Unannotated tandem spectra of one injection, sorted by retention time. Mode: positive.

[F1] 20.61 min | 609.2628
++ [10-30%]: m/z 531.232,550.290,559.287,590.834,591.397,592.257,593.250
+++ [30-70%]: m/z 592.315
++++ [70-100%]: m/z 591.253

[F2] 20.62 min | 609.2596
+ [0-10%]: m/z 531.243,532.235,559.228,592.262,592.332,593.260
++ [10-30%]: m/z 591.251
++++ [70-100%]: m/z 609.268

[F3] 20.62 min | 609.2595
+ [0-10%]: m/z 259.169,502.212,515.233,531.226,534.329,559.298,577.225,592.263,593.247
++ [10-30%]: m/z 591.254
++++ [70-100%]: m/z 609.268

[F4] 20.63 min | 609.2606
+ [0-10%]: m/z 315.238,440.382,503.290,516.272,517.249,531.244,549.242,550.233,559.250,560.271,577.241,578.326,592.267,593.272
++ [10-30%]: m/z 591.260
++++ [70-100%]: m/z 609.268

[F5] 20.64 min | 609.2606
+ [0-10%]: m/z 531.244,550.298,559.230,592.261,593.266
++ [10-30%]: m/z 591.264
++++ [70-100%]: m/z 609.269

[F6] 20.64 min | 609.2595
+ [0-10%]: m/z 531.231,532.232,550.252,559.235,592.269,593.296
++ [10-30%]: m/z 591.256
++++ [70-100%]: m/z 609.269

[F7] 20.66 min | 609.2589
+ [0-10%]: m/z 549.246,550.254,593.265
++ [10-30%]: m/z 531.244,559.233
+++ [30-70%]: m/z 592.264
++++ [70-100%]: m/z 591.259

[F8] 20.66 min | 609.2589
+ [0-10%]: m/z 531.240,532.240,550.251,593.269
++ [10-30%]: m/z 559.233
+++ [30-70%]: m/z 592.264
++++ [70-100%]: m/z 591.257

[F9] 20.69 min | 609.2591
+ [0-10%]: m/z 531.233,532.244,559.231,592.261
++ [10-30%]: m/z 591.260
++++ [70-100%]: m/z 609.267

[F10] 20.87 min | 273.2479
+ [0-10%]: m/z 79.053,133.100,177.161
++ [10-30%]: m/z 67.055,83.085,91.053,96.089,105.068,119.088,137.130,147.118,161.129,163.150,175.146,175.171,189.163,203.175,217.198
+++ [30-70%]: m/z 69.068,93.069,107.085,109.100,121.102,123.117,135.116,149.132
++++ [70-100%]: m/z 81.069,95.084

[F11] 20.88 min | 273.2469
+ [0-10%]: m/z 97.099
++ [10-30%]: m/z 67.054,79.053,91.054,105.070,108.088,119.085,133.100,137.134,161.131,175.148,177.162,189.163,203.178,217.196
+++ [30-70%]: m/z 69.069,83.084,123.116,135.119,147.116,149.130,163.151
++++ [70-100%]: m/z 81.069,93.070,95.085,107.085,109.101,121.100

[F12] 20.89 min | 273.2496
+ [0-10%]: m/z 119.084,147.121,175.146,191.174
++ [10-30%]: m/z 67.054,79.052,83.083,105.070,108.086,122.107,133.099,137.131,161.133,177.162,189.160,203.180,217.195
+++ [30-70%]: m/z 69.070,93.069,121.100,123.116,135.116,149.133,163.147
++++ [70-100%]: m/z 81.069,95.085,107.086,109.101

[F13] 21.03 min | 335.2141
+ [0-10%]: m/z 121.082,135.020,147.084,149.061,162.096,175.111,213.110
++ [10-30%]: m/z 133.065,187.073,191.074,206.087,219.101
+++ [30-70%]: m/z 161.094
++++ [70-100%]: m/z 205.086

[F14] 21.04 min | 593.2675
++ [10-30%]: m/z 591.249
++++ [70-100%]: m/z 593.270

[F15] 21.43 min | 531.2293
+ [0-10%]: m/z 91.054,199.141,205.158,218.158,513.337,529.313
++ [10-30%]: m/z 328.089
+++ [30-70%]: m/z 217.156,531.229
++++ [70-100%]: m/z 327.083

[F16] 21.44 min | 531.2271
+ [0-10%]: m/z 203.157,205.160,215.141,218.163,307.168,329.112
++ [10-30%]: m/z 217.159,328.088
+++ [30-70%]: m/z 531.229
++++ [70-100%]: m/z 327.084

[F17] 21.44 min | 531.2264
+ [0-10%]: m/z 205.156,215.139,327.192,329.093
++ [10-30%]: m/z 217.156,328.087
++++ [70-100%]: m/z 327.084

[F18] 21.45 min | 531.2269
+ [0-10%]: m/z 205.158,218.162,327.191
++ [10-30%]: m/z 217.159,328.086,531.233
++++ [70-100%]: m/z 327.085

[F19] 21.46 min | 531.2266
+ [0-10%]: m/z 205.157
++ [10-30%]: m/z 217.160,328.090
+++ [30-70%]: m/z 531.233
++++ [70-100%]: m/z 327.084

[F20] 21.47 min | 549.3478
+ [0-10%]: m/z 91.042,173.088,191.177,218.091,219.180,297.183,315.194,330.214,401.204,531.551,533.462
++ [10-30%]: m/z 216.145,217.084,513.338,514.337,533.353
+++ [30-70%]: m/z 215.141,532.346
++++ [70-100%]: m/z 531.348

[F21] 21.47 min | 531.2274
+ [0-10%]: m/z 205.160,218.161
++ [10-30%]: m/z 217.160,328.089
+++ [30-70%]: m/z 531.234
++++ [70-100%]: m/z 327.084

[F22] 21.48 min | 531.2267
+ [0-10%]: m/z 205.158,218.160
++ [10-30%]: m/z 217.158,328.087
++++ [70-100%]: m/z 327.085

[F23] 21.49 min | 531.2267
+ [0-10%]: m/z 205.159,218.158
++ [10-30%]: m/z 217.157,328.087
+++ [30-70%]: m/z 531.233
++++ [70-100%]: m/z 327.084

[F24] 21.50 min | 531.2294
+ [0-10%]: m/z 205.159,218.165
++ [10-30%]: m/z 217.158,328.088
++++ [70-100%]: m/z 327.085

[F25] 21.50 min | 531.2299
+ [0-10%]: m/z 205.157,218.161
++ [10-30%]: m/z 217.159,328.091,531.236
++++ [70-100%]: m/z 327.085

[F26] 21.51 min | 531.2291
+ [0-10%]: m/z 205.161,218.163
++ [10-30%]: m/z 217.159,328.088,531.235
++++ [70-100%]: m/z 327.084

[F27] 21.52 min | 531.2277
++ [10-30%]: m/z 205.155,217.159,328.088
++++ [70-100%]: m/z 327.085

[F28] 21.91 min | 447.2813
+++ [30-70%]: m/z 231.141,232.140
++++ [70-100%]: m/z 215.143,245.150

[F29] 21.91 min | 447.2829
+ [0-10%]: m/z 216.220,231.137,245.150,429.268
++ [10-30%]: m/z 215.139
++++ [70-100%]: m/z 447.288

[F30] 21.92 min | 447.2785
++ [10-30%]: m/z 72.060,129.070,215.150,429.271
+++ [30-70%]: m/z 231.145
++++ [70-100%]: m/z 245.153

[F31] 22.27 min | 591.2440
+ [0-10%]: m/z 137.118,219.104,231.208,241.234,575.515,576.405
++ [10-30%]: m/z 205.085,259.208,557.386,575.411
++++ [70-100%]: m/z 591.252

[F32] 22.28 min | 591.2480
+ [0-10%]: m/z 147.116,189.083,205.087,215.140,241.205,257.190,313.269,361.193,490.248,547.409,557.405,576.409
++ [10-30%]: m/z 259.211
+++ [30-70%]: m/z 575.401
++++ [70-100%]: m/z 591.253

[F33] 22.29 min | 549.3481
+ [0-10%]: m/z 165.089,201.166,203.072,216.147,217.158,219.095,379.759,514.419,529.332,533.343,544.025
++ [10-30%]: m/z 217.081,513.336,514.320
+++ [30-70%]: m/z 215.142,532.353
++++ [70-100%]: m/z 531.338

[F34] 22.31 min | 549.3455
+ [0-10%]: m/z 175.162,215.225,217.085,217.151,231.124,329.212,367.220,505.412,513.425,549.342
++ [10-30%]: m/z 216.144,513.332,514.347,533.348
+++ [30-70%]: m/z 532.341
++++ [70-100%]: m/z 215.142,531.342

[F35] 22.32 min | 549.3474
+ [0-10%]: m/z 167.086,217.157,219.091,219.131,233.142,329.218,401.222,514.353,531.485,533.343,547.347
++ [10-30%]: m/z 216.149,217.084,513.326,513.411
+++ [30-70%]: m/z 532.348
++++ [70-100%]: m/z 215.142,531.344

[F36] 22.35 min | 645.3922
+ [0-10%]: m/z 357.235,628.404,628.627
++ [10-30%]: m/z 216.146,627.393
++++ [70-100%]: m/z 215.142

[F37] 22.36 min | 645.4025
+ [0-10%]: m/z 313.188,315.233,357.243,529.326,628.472
++ [10-30%]: m/z 216.149,627.405
++++ [70-100%]: m/z 215.143

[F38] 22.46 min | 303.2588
++ [10-30%]: m/z 69.069,81.069,95.086,99.079,105.070,107.085,109.105,119.084,123.115,135.115,145.101,147.116,149.132,175.149,202.167,216.175,218.204,285.253
+++ [30-70%]: m/z 93.068,121.101,133.101,159.118,161.132,173.130,187.146,217.196
++++ [70-100%]: m/z 201.162,215.178

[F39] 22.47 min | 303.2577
++ [10-30%]: m/z 69.069,81.070,99.081,105.068,119.085,123.115,145.098,149.129,159.117,173.133,175.147,202.168,205.189,216.175,229.191,285.256
+++ [30-70%]: m/z 93.070,95.087,107.086,109.101,121.100,133.101,135.114,161.134,187.147,217.193
++++ [70-100%]: m/z 201.160,215.177

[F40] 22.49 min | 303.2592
++ [10-30%]: m/z 81.070,95.086,99.083,105.072,107.085,119.084,122.109,135.115,145.101,147.114,173.157,216.177,218.194,229.194,285.262
+++ [30-70%]: m/z 69.069,93.070,109.103,121.099,133.102,149.133,159.116,161.132,173.131,187.146,217.194
++++ [70-100%]: m/z 201.164,215.179

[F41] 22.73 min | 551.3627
+ [0-10%]: m/z 203.064,205.164,215.145,220.157,295.209,345.195,533.379,533.501,534.359
++ [10-30%]: m/z 201.160,217.157
++++ [70-100%]: m/z 551.370

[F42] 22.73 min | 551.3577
++ [10-30%]: m/z 121.094,215.141,217.090,231.149,237.078,285.212,332.268,534.373
+++ [30-70%]: m/z 203.176,217.156,219.168,315.194,533.356
++++ [70-100%]: m/z 205.156

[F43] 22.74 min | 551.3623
+ [0-10%]: m/z 95.096,109.109,141.157,177.097,206.162,217.155,331.199,363.262,534.347,549.340
++ [10-30%]: m/z 205.159,533.356
++++ [70-100%]: m/z 551.369

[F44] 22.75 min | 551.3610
++ [10-30%]: m/z 203.143,205.087,215.102,219.171,247.195
+++ [30-70%]: m/z 193.175,217.084,217.159,534.379
++++ [70-100%]: m/z 205.158,533.360

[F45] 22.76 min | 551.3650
+ [0-10%]: m/z 81.067,109.110,148.128,201.171,273.219,313.173,329.213,343.180,347.070,351.242,482.788,534.372
++ [10-30%]: m/z 205.157,217.081,217.158,533.364
++++ [70-100%]: m/z 551.370

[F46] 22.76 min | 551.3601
++ [10-30%]: m/z 109.105,161.133,217.086,217.155,218.218,275.213,278.270,293.212,515.352
+++ [30-70%]: m/z 215.144,533.381,534.368
++++ [70-100%]: m/z 205.159

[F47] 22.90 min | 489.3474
+ [0-10%]: m/z 95.086,109.100,161.116,162.110,187.071,205.189,220.098,229.155,233.124,257.187,257.215,261.145,318.200,318.249
++ [10-30%]: m/z 123.115,155.142,191.069,206.086,219.098,243.169,299.196,317.206
+++ [30-70%]: m/z 215.144
++++ [70-100%]: m/z 205.085

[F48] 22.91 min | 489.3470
+ [0-10%]: m/z 71.088,85.102,95.085,161.098,201.096,205.188,206.088,229.123,229.162,243.132,243.172,244.198,257.191,271.198,273.214
++ [10-30%]: m/z 155.145,191.074,215.140,219.102,299.198,317.207
++++ [70-100%]: m/z 205.084

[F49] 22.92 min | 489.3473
+ [0-10%]: m/z 71.088,81.069,155.144,189.094,205.194,229.155,230.160,243.141,243.177,257.186,300.198,318.211
++ [10-30%]: m/z 191.070,206.089,215.140,219.101,299.203,317.208
++++ [70-100%]: m/z 205.085

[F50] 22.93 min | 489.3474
+ [0-10%]: m/z 71.086,155.144,161.096,219.101,229.154,243.167,257.185,300.200,318.211
++ [10-30%]: m/z 191.069,206.088,215.144,299.201,317.209
++++ [70-100%]: m/z 205.085

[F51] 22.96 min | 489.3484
+ [0-10%]: m/z 71.083,161.095,187.072,220.106,229.157,243.173,257.188,273.216,300.202,318.215
++ [10-30%]: m/z 155.142,191.070,206.088,215.141,219.100,299.195,317.213
++++ [70-100%]: m/z 205.085

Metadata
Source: Eremophila subfloccosa
Acquired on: micrOTOF-Q II
Phylogenetic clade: h14
Material: leaf extract
Setting: widespread
Dataset: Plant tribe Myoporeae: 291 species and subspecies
